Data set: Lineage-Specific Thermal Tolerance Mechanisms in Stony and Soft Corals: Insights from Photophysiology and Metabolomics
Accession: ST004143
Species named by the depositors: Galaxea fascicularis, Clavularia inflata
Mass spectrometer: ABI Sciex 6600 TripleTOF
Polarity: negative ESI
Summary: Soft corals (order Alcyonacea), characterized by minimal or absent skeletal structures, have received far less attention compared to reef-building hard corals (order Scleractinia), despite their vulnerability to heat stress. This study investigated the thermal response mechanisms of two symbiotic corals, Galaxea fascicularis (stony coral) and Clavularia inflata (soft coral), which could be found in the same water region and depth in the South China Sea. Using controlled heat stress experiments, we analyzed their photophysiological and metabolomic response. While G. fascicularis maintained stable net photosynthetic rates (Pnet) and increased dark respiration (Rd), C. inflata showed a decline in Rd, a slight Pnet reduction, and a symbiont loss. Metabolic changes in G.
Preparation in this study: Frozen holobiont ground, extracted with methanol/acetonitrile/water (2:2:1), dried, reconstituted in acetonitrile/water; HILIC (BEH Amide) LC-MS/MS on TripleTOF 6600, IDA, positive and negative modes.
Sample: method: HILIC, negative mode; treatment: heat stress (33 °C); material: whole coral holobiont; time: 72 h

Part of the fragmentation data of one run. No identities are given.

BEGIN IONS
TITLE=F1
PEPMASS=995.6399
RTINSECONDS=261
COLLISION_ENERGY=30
176.0912 55
292.2444 1
293.1713 53
410.2483 12
410.2688 2
525.6466 1
527.3241 100
644.4052 16
761.4891 3
END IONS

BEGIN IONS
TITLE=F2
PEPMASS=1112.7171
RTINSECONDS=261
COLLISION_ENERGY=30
176.0923 21
293.1735 25
410.2401 8
410.2625 2
522.5345 2
527.3287 100
644.4059 67
761.4879 51
878.5629 8
END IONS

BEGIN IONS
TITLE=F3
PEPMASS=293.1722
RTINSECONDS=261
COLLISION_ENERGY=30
59.0152 100
102.0567 1
END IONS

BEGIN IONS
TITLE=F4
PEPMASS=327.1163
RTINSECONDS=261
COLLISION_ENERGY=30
141.0717 96
154.0668 100
END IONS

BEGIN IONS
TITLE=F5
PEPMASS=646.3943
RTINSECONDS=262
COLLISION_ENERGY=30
59.0137 27
60.9937 23
61.0185 6
116.0690 18
176.0941 66
177.0956 68
178.0664 59
178.0765 100
END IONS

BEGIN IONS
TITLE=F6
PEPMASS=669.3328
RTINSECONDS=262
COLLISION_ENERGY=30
201.0272 100
669.3419 5
END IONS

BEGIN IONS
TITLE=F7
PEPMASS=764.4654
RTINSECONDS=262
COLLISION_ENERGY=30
60.9962 7
176.0930 36
177.0981 17
178.0728 100
178.1030 4
179.0750 35
295.1525 11
END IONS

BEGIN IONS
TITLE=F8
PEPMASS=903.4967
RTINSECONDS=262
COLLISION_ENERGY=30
201.0265 75
318.1031 100
435.1807 38
552.2578 14
END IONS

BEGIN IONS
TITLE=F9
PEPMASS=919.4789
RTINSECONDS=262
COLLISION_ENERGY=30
217.0031 100
318.0964 9
334.0767 54
451.1540 14
END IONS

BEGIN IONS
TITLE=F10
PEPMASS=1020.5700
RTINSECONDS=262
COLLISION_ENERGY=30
201.0138 7
201.0258 33
318.1020 100
552.2376 25
552.2634 5
END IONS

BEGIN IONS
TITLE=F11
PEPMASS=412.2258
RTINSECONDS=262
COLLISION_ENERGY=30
60.9942 100
END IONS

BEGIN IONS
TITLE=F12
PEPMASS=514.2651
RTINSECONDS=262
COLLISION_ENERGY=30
470.2157 100
514.2690 42
END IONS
